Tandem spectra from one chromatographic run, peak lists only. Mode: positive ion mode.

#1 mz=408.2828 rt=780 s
mz	rel. int.
95.089	82
125.094	131
149.136	127
151.147	87
162.137	73
182.148	68
184.174	119
203.182	75
226.218	98
253.080	76
253.286	88
301.287	292
319.298	518
320.303	147
336.326	999
337.330	397
389.739	80
408.280	95

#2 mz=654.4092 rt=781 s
mz	rel. int.
150.127	158
219.104	131
226.954	145
270.973	149
339.189	127
391.872	140
435.866	145
520.837	140
589.651	127
612.243	158
620.410	999
620.908	852
621.408	202
621.911	231
622.409	196
631.395	129
651.435	140
651.469	194

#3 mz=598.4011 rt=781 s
mz	rel. int.
158.967	17
184.885	20
190.930	14
192.918	15
194.022	17
244.981	14
266.172	28
293.285	16
377.214	15
455.336	16
459.896	16
506.373	16
527.878	21
592.351	14
595.408	30
596.378	18
596.440	19
598.397	999

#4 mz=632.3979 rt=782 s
mz	rel. int.
158.967	159
163.149	97
226.946	121
271.232	152
336.223	102
340.195	101
360.221	101
362.919	177
390.773	109
431.911	104
499.309	95
506.799	109
576.398	109
598.323	135
598.396	999
598.898	822
599.398	315
600.412	106

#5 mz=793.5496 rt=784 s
mz	rel. int.
146.982	242
151.135	52
184.073	364
185.077	56
216.923	50
502.507	68
520.506	47
542.492	999
543.494	359
544.499	98
651.546	55
666.482	278
667.487	200
725.562	74
726.555	63
791.548	59
791.568	65
793.541	65

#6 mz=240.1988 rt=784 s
mz	rel. int.
101.950	55
115.095	107
123.119	75
154.179	96
175.957	104
181.164	96
222.179	60
240.196	999

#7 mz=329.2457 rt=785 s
mz	rel. int.
132.984	445
144.063	429
184.890	359
191.073	226
194.872	406
259.943	414
260.996	398
267.278	382
286.279	757
286.308	351
300.152	343
327.229	999

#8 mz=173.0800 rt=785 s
mz	rel. int.
134.097	57
135.101	61
145.080	103
150.941	51
159.088	54
160.109	99
171.099	71
173.079	999

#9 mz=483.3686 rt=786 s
mz	rel. int.
105.070	112
135.004	94
150.128	118
280.101	80
284.911	94
287.142	92
359.240	89
415.266	100
416.276	121
418.240	81
441.134	96
445.271	118
480.339	166
481.191	107
481.360	157
481.440	98
481.505	92
483.365	999

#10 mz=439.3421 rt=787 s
mz	rel. int.
142.935	110
187.148	90
194.888	82
198.152	84
221.112	112
227.219	102
236.098	90
243.125	98
247.132	144
265.218	128
281.221	102
284.981	88
335.293	84
342.786	96
391.202	84
421.355	78
437.238	86
439.339	999

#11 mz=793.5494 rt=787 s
mz	rel. int.
146.983	278
150.135	99
226.953	99
310.946	112
315.009	100
423.347	97
478.257	106
492.661	91
542.492	494
543.490	182
666.486	131
667.483	112
725.556	999
726.553	239
727.560	138
791.563	108
791.688	99
793.545	471

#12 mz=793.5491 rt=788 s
mz	rel. int.
135.005	280
181.014	112
200.956	103
226.949	209
244.172	100
336.927	105
362.912	96
391.312	98
542.490	496
543.488	224
587.522	102
609.508	102
612.571	116
666.481	230
667.490	142
725.556	999
726.551	447
790.619	103

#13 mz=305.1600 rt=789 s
mz	rel. int.
114.093	562
149.026	374
212.225	303
216.145	482
217.854	446
227.211	999
254.253	357
303.146	312

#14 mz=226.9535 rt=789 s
mz	rel. int.
90.975	682
98.958	443
109.105	693
114.954	636
131.049	534
133.098	386
142.158	602
158.961	568
161.972	704
163.944	477
163.962	523
175.147	454
183.087	409
184.206	750
185.209	784
210.113	704
211.095	659
225.134	999

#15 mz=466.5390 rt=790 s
mz	rel. int.
129.985	111
135.006	134
156.949	104
175.003	83
186.061	93
207.181	81
226.960	90
242.281	99
243.941	100
270.978	164
298.351	74
332.391	76
341.233	134
388.244	90
464.234	116
464.352	125
464.890	109
466.534	999

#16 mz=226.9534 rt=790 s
mz	rel. int.
111.118	419
117.954	390
128.142	999
132.081	295
139.986	457
143.958	495
148.962	543
158.958	495
166.166	561
182.890	352
184.087	486
184.963	362
185.990	571
209.027	409
225.146	352

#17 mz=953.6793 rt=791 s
mz	rel. int.
104.105	71
134.976	51
184.071	51
226.949	72
228.894	60
243.948	50
270.975	63
327.918	59
362.915	52
372.037	58
394.883	51
395.160	53
448.959	62
533.035	53
542.488	83
600.887	55
802.808	52
953.672	999

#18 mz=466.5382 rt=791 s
mz	rel. int.
102.061	125
161.024	102
197.981	96
198.080	76
242.288	80
260.941	94
339.159	125
340.208	98
388.346	96
424.408	78
426.329	69
431.812	85
448.293	102
460.289	74
464.294	82
464.512	98
464.989	74
466.535	999

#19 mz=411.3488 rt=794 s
mz	rel. int.
101.042	94
123.942	100
184.889	107
203.182	84
218.928	109
258.226	94
260.954	80
272.985	85
324.998	107
340.991	98
350.173	102
371.258	78
377.009	91
383.155	75
385.840	123
409.204	96
409.346	110
411.344	999

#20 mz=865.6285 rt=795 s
mz	rel. int.
120.964	26
200.948	26
217.106	28
265.264	27
360.322	26
392.892	26
394.875	35
526.411	28
526.973	30
543.486	65
544.500	27
642.489	26
726.557	27
804.642	32
848.680	33
862.547	45
864.090	29
865.621	999

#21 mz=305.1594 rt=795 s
mz	rel. int.
105.066	89
109.107	104
191.177	117
227.022	96
275.146	47
303.149	52
303.190	49
303.225	52
303.302	89
305.155	999

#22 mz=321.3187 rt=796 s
mz	rel. int.
95.085	65
97.067	51
97.103	77
107.087	50
109.100	60
111.118	90
112.083	76
139.109	63
150.128	55
151.147	113
163.147	67
179.179	46
207.216	66
219.213	62
223.200	45
303.302	198
304.314	56
321.316	999

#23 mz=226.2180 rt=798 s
mz	rel. int.
90.979	89
107.071	92
114.956	82
116.949	103
118.966	103
143.955	84
161.972	139
165.167	106
166.161	85
167.142	97
184.201	84
184.988	71
201.085	73
206.140	99
214.108	84
224.171	96
224.195	80
226.215	999

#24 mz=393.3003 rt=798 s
mz	rel. int.
135.004	112
149.023	430
163.109	92
167.034	324
168.039	112
184.033	90
198.040	122
216.901	129
254.104	125
279.169	90
282.146	116
305.172	140
331.162	107
331.188	133
338.339	110
351.993	107
391.313	107
393.297	999

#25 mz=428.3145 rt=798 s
mz	rel. int.
97.065	118
111.118	130
123.079	95
127.108	138
158.971	183
184.028	122
226.950	386
239.218	138
294.131	82
299.153	101
299.955	71
360.321	999
361.322	222
382.306	78
393.370	94
395.285	130
409.285	111
428.314	71

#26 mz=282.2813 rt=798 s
mz	rel. int.
111.118	999
126.962	845
133.979	983
135.110	676
141.983	707
153.118	953
171.972	630
203.012	738
215.137	830
216.917	860
239.166	569
241.121	738
242.105	630
243.289	630
254.253	645
265.254	876
266.257	907
280.164	799

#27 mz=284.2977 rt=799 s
mz	rel. int.
99.083	13
99.103	12
103.000	9
126.129	9
131.001	7
140.141	9
145.104	7
186.191	10
217.088	10
217.123	6
226.267	7
234.008	8
258.126	7
266.281	28
267.276	9
270.112	11
271.143	6
284.295	999

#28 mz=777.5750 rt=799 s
mz	rel. int.
150.131	40
159.017	37
184.072	112
192.920	30
216.919	37
297.142	31
391.297	35
437.265	45
437.300	37
437.359	34
439.204	31
466.342	30
520.284	32
570.213	33
574.923	46
703.857	34
775.534	47
777.567	999

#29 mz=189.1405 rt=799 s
mz	rel. int.
93.071	69
116.949	55
118.064	65
118.894	70
131.085	59
134.097	772
135.055	85
135.098	210
145.951	34
148.113	44
149.121	390
150.122	154
150.963	103
159.105	73
160.109	72
174.124	93
189.139	999

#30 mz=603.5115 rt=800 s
mz	rel. int.
150.133	55
158.967	44
175.034	54
257.155	44
301.000	39
303.225	45
311.947	44
329.249	36
330.210	36
333.241	35
514.891	39
547.388	36
564.403	53
601.265	42
601.418	37
601.482	44
601.624	36
603.507	999

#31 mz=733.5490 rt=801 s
mz	rel. int.
116.113	25
134.999	25
136.026	29
150.129	44
184.073	28
203.043	24
228.958	24
287.230	26
307.150	24
325.875	24
388.904	24
464.226	23
493.254	25
509.806	24
590.500	24
591.591	23
604.513	23
733.543	999

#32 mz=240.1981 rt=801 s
mz	rel. int.
107.091	90
125.097	57
139.111	74
152.110	108
158.000	78
164.148	39
170.016	50
173.084	53
181.156	77
210.099	43
210.125	57
213.061	66
222.185	102
223.126	49
223.210	62
240.196	999

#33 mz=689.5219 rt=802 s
mz	rel. int.
107.087	24
164.005	22
200.952	21
219.211	21
260.148	22
325.272	30
327.295	20
339.278	21
356.225	21
362.253	41
527.856	22
549.487	138
550.492	74
551.491	23
686.497	44
686.584	22
687.526	31
689.516	999

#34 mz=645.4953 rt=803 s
mz	rel. int.
135.003	51
145.101	28
164.071	29
197.951	27
203.131	29
217.106	32
238.932	31
270.977	27
320.864	29
340.194	32
341.204	31
357.194	30
359.216	51
361.227	40
449.866	27
576.355	29
643.418	45
645.490	999

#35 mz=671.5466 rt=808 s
mz	rel. int.
133.103	131
136.009	111
150.131	194
217.109	143
284.850	107
311.308	119
325.268	111
329.231	107
466.914	113
498.918	111
544.868	135
568.836	111
603.437	117
625.970	129
627.365	178
655.942	139
669.905	129
671.540	999

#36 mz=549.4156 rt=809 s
mz	rel. int.
150.128	76
171.065	103
210.183	70
226.947	73
227.205	78
244.990	69
285.250	73
306.874	98
327.248	103
349.235	92
355.289	100
413.872	70
416.951	86
492.546	82
509.958	69
516.279	76
546.378	67
549.410	999

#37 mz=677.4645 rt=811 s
mz	rel. int.
109.100	82
135.001	82
195.147	94
200.949	160
211.100	95
227.126	101
336.925	91
361.264	106
421.218	98
425.955	109
474.934	97
489.356	205
506.348	141
619.538	97
661.451	83
663.444	97
675.447	98
677.459	999

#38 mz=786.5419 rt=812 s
mz	rel. int.
123.106	127
124.087	153
127.088	132
129.985	134
135.004	259
158.964	215
184.074	230
226.952	259
310.932	142
371.124	136
453.241	159
532.902	155
580.855	130
783.574	155
784.505	146
784.582	171
784.821	140
786.536	999

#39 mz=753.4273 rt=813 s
mz	rel. int.
135.004	71
168.093	63
184.071	88
216.923	119
362.946	74
423.326	68
445.285	61
587.532	102
616.856	61
685.433	999
686.296	64
686.436	534
687.446	137
688.454	160
692.467	61
750.544	164
751.534	155
751.829	66

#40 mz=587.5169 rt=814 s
mz	rel. int.
132.099	29
135.003	30
158.964	35
201.167	33
207.112	30
226.950	32
248.928	44
250.144	33
250.177	999
251.180	208
267.209	36
276.879	47
319.148	32
380.910	34
463.321	29
517.418	29
554.366	29
587.514	159

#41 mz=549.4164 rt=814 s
mz	rel. int.
126.096	75
127.108	78
150.126	65
200.950	68
209.885	65
210.185	999
211.190	296
227.211	435
234.925	66
322.338	71
414.957	71
492.563	67
497.345	68
516.880	68
519.004	83
531.497	85
547.516	646
549.409	132

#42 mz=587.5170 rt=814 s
mz	rel. int.
135.013	31
246.925	40
250.178	999
251.185	135
252.193	42
255.069	37
267.118	27
269.207	40
315.009	28
362.927	26
383.322	31
448.967	44
479.350	32
526.498	43
544.523	39
549.396	32
585.487	28
587.510	222

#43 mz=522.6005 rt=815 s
mz	rel. int.
184.885	27
185.890	26
211.185	52
226.944	47
233.095	42
234.898	30
270.318	87
271.314	35
316.866	33
324.894	26
354.900	25
388.848	29
430.906	35
479.342	29
519.394	32
519.436	31
520.429	29
522.595	999

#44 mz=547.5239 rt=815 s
mz	rel. int.
119.085	77
134.092	97
140.962	79
175.954	71
184.889	80
210.185	999
211.189	162
227.210	378
228.218	90
228.876	67
236.196	80
243.955	89
296.988	88
326.906	70
352.899	109
531.501	97
545.345	80
547.520	500

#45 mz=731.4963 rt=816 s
mz	rel. int.
117.091	31
184.073	47
266.981	29
270.983	30
368.865	28
587.534	103
588.544	33
607.402	28
685.435	78
686.438	777
687.443	999
688.442	260
705.447	34
727.471	29
727.545	40
727.971	34
729.549	39
731.493	95

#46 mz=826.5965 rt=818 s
mz	rel. int.
162.129	83
164.144	999
165.145	205
166.150	76
189.141	51
216.926	58
226.952	103
242.939	50
269.988	54
284.021	47
302.092	55
466.298	77
557.458	49
603.529	52
686.441	78
687.439	123
760.502	65
823.488	61

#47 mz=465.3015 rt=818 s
mz	rel. int.
135.003	56
189.087	35
200.950	23
202.986	36
223.066	26
226.955	28
243.942	27
252.875	30
258.914	23
260.919	30
260.945	24
317.165	30
332.968	26
373.140	29
451.311	30
462.334	28
463.357	61
465.296	999

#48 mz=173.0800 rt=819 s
mz	rel. int.
134.094	148
135.080	118
135.106	203
139.991	60
144.080	76
149.072	89
157.074	82
173.078	999

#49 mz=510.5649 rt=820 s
mz	rel. int.
202.989	95
226.174	109
254.281	109
255.941	101
256.263	93
270.312	101
282.320	278
306.906	117
430.972	97
439.300	97
441.299	111
489.825	103
492.562	226
493.540	101
508.261	101
508.333	107
508.786	135
510.561	999

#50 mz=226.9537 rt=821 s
mz	rel. int.
97.099	762
115.965	773
117.956	612
128.144	784
130.069	516
130.962	601
132.942	591
140.995	644
158.966	580
161.967	558
167.021	601
167.150	462
167.175	494
170.078	505
184.206	999
184.974	483
210.112	451
211.125	558

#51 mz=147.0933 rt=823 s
mz	rel. int.
93.069	28
99.019	39
103.955	184
105.953	139
106.064	101
107.075	28
118.065	30
120.081	107
121.966	139
123.964	163
131.056	26
131.963	82
132.083	28
133.073	25
133.961	106
134.097	290
135.104	999
136.107	31

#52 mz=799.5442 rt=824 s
mz	rel. int.
90.977	93
136.112	999
137.117	167
138.113	87
150.127	83
200.957	83
218.016	92
226.949	140
266.185	113
336.942	115
419.148	87
421.886	87
423.321	237
434.268	107
551.414	98
595.455	84
667.882	118
799.532	294

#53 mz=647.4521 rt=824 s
mz	rel. int.
135.003	230
226.950	163
270.974	135
276.948	146
311.195	130
327.237	180
345.245	173
359.221	257
361.238	230
391.200	161
421.890	159
442.870	135
443.922	156
444.010	173
644.008	185
644.433	163
645.444	156
647.444	999

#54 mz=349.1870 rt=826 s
mz	rel. int.
107.966	111
151.135	111
176.060	79
216.924	58
222.229	100
224.105	79
305.238	122
307.258	63
335.169	69
347.148	88
347.315	53
349.183	999

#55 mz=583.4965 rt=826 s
mz	rel. int.
226.953	174
228.199	163
240.136	78
256.916	80
283.210	89
299.166	81
310.223	80
311.943	88
362.915	92
378.824	95
379.905	83
381.012	102
446.836	89
452.957	97
580.438	125
581.365	149
581.479	110
583.488	999

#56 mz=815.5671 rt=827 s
mz	rel. int.
134.097	21
135.114	26
150.128	999
151.131	92
184.077	21
206.895	21
226.947	30
270.978	23
524.868	21
610.904	23
682.787	24
750.768	21
815.559	167

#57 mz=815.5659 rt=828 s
mz	rel. int.
120.027	36
146.999	39
150.128	999
151.131	222
158.964	45
207.964	37
216.922	38
244.162	43
311.929	38
348.020	42
453.296	36
542.937	37
560.503	55
678.146	37
812.610	38
813.082	37
813.640	36
815.555	469

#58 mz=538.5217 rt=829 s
mz	rel. int.
226.951	54
252.270	166
257.258	59
264.268	999
265.271	329
266.268	55
282.280	77
283.282	53
448.057	53
497.355	56
499.273	61
502.496	94
503.504	52
520.508	520
521.513	220
522.512	64
535.418	66
536.572	82

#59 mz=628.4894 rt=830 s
mz	rel. int.
135.007	156
174.088	148
214.157	118
226.958	134
248.131	128
281.147	126
323.194	124
324.203	223
325.181	115
331.238	113
344.225	113
356.909	118
370.365	124
404.912	128
462.289	120
560.501	999
561.505	456
625.457	118

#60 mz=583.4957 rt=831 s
mz	rel. int.
98.026	52
158.968	91
175.957	48
226.952	54
243.938	84
275.926	44
309.992	49
320.871	53
322.906	49
336.924	44
379.916	57
450.872	44
455.366	45
456.841	45
515.896	54
566.516	47
580.476	50
583.488	999

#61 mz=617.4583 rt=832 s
mz	rel. int.
158.967	300
186.961	370
206.091	340
218.927	340
249.109	639
291.944	310
307.956	305
312.995	290
331.953	330
347.248	320
353.961	325
415.963	335
416.970	315
420.885	295
433.993	300
477.986	375
615.579	460
617.451	999

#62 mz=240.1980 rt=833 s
mz	rel. int.
97.063	47
107.089	49
111.113	51
115.056	35
126.100	63
128.099	36
129.067	57
134.999	40
137.996	40
152.105	47
153.113	55
153.157	45
154.161	53
168.085	37
180.179	40
181.159	118
222.185	53
240.195	999

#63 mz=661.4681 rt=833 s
mz	rel. int.
150.126	160
152.142	86
155.108	113
158.964	136
226.954	106
228.951	114
297.142	88
309.281	88
341.193	88
391.907	95
405.224	200
457.117	108
467.375	207
489.355	219
639.324	99
658.408	99
659.421	188
661.459	999

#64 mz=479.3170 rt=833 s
mz	rel. int.
158.961	332
172.006	211
175.954	245
192.926	195
216.921	274
226.952	236
227.757	315
306.895	170
312.085	232
381.338	187
387.938	228
436.979	220
439.137	249
443.334	187
476.381	274
477.278	174
477.382	211
479.314	999

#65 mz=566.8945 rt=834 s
mz	rel. int.
128.061	144
158.963	187
226.951	999
264.266	202
265.270	214
265.966	240
284.294	245
287.206	130
321.192	135
362.924	367
429.837	276
430.916	178
498.935	159
532.359	163
548.535	139
549.549	173
564.611	190
565.219	127

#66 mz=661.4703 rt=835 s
mz	rel. int.
95.085	31
109.101	52
155.106	48
195.098	81
214.900	31
226.947	40
359.218	41
373.193	42
375.222	35
383.234	34
405.225	96
406.226	36
407.242	34
467.370	64
468.368	42
489.353	250
490.352	63
661.464	999

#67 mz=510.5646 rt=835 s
mz	rel. int.
135.005	64
158.967	52
242.281	62
254.286	86
256.261	92
257.262	64
270.325	55
282.307	68
284.291	100
297.180	55
422.285	82
466.393	53
492.542	58
493.549	75
508.283	56
508.543	498
508.682	69
510.559	999

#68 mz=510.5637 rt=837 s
mz	rel. int.
254.942	84
256.263	167
258.283	84
260.800	93
264.208	92
282.318	164
284.293	133
286.304	215
315.009	99
338.379	89
376.936	93
492.547	188
493.443	87
505.970	116
507.175	84
508.335	98
508.543	999
510.557	976

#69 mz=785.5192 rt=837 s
mz	rel. int.
124.081	247
184.077	233
202.989	222
226.950	548
243.945	218
244.919	233
294.951	215
315.005	301
378.990	251
379.915	208
511.928	208
631.814	222
661.473	304
662.461	208
781.555	258
782.561	233
783.520	286
785.508	999

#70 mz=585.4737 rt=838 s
mz	rel. int.
107.966	79
135.001	130
191.180	57
226.949	98
281.157	79
282.952	89
325.339	83
379.924	85
386.215	60
414.836	58
540.796	57
558.024	84
582.391	60
582.424	105
582.876	60
583.492	115
583.621	61
585.469	999

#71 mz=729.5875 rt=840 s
mz	rel. int.
134.997	97
150.129	182
219.989	127
270.977	125
394.267	124
411.309	99
442.304	104
457.344	97
542.139	95
563.333	122
563.725	97
587.541	97
588.546	210
685.439	251
686.427	175
727.414	104
727.576	117
729.585	999

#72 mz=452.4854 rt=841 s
mz	rel. int.
135.002	884
158.965	632
211.179	770
228.231	999
229.228	356
256.267	482
271.268	402
277.966	712
282.952	574
285.102	391
315.005	448
320.126	517
337.845	413
403.256	781
412.128	482
413.260	528
413.293	563
450.364	517

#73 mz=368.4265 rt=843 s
mz	rel. int.
150.126	82
158.965	103
159.108	113
279.797	92
285.260	84
320.853	100
324.334	103
325.206	86
352.209	133
368.424	999

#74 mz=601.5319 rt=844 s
mz	rel. int.
107.964	55
158.962	53
184.985	59
216.929	84
226.952	76
232.965	58
237.117	56
264.189	61
294.944	56
328.953	58
336.832	79
357.228	56
464.887	77
535.439	71
569.502	69
598.490	54
598.878	58
601.524	999

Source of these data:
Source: Actinomyces naeslundii
Mass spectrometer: maXis
Material: bacterial culture extract
Medium: SHI medium
Study: Actinomyces naeslundi oral isolate
